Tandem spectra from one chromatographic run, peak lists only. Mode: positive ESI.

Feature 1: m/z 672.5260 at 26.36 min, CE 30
89.059   100
91.929   32
258.324   39
286.825   42

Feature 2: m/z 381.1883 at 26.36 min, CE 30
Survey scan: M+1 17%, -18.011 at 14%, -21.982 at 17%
51.615   65
54.956   78
84.667   62
100.589   61
168.485   71
336.508   73
381.188   100

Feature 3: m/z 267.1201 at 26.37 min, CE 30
90.110   41
228.966   38
267.120   100

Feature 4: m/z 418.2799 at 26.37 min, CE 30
59.060   48
74.691   50
88.112   100
169.496   50
186.592   46

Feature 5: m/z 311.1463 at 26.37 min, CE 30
69.047   79
184.882   77
194.774   75
198.048   80
311.146   100

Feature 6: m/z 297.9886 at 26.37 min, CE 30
67.238   29
133.983   100
192.630   25

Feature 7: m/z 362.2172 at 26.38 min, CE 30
66.944   3
74.097   4
104.992   100
147.808   4
253.733   3
280.955   9

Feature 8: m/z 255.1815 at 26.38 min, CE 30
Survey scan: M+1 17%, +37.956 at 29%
50.926   16
56.057   14
86.060   21
104.992   37
170.128   32
173.019   16
197.969   16
255.183   100

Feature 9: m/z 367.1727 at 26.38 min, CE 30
104.992   100
120.966   40
120.987   29
123.041   35
130.963   25
202.970   35
203.029   43
221.794   36
341.220   29

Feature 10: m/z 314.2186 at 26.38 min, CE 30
57.144   89
143.984   90
146.123   100
151.156   90

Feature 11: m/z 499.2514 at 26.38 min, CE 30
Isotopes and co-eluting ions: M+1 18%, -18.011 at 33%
62.769   52
74.235   57
81.976   54
88.612   56
90.593   50
123.042   100
182.827   69
192.512   50
287.368   55

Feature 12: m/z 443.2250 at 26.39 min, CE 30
95.994   78
104.991   100
181.085   86
240.746   81
250.184   86

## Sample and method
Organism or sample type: Caenorhabditis elegans
Acquired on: Thermo Orbitrap ID-X Tribrid
Medium: NGM plates with OP50, 51 mM NaCl
Time: day 1 adult
Genotype: osm-8(dr170) mutant
Material: whole worms (day 1 adults)
Method: positive mode lipidomics, C18
Sample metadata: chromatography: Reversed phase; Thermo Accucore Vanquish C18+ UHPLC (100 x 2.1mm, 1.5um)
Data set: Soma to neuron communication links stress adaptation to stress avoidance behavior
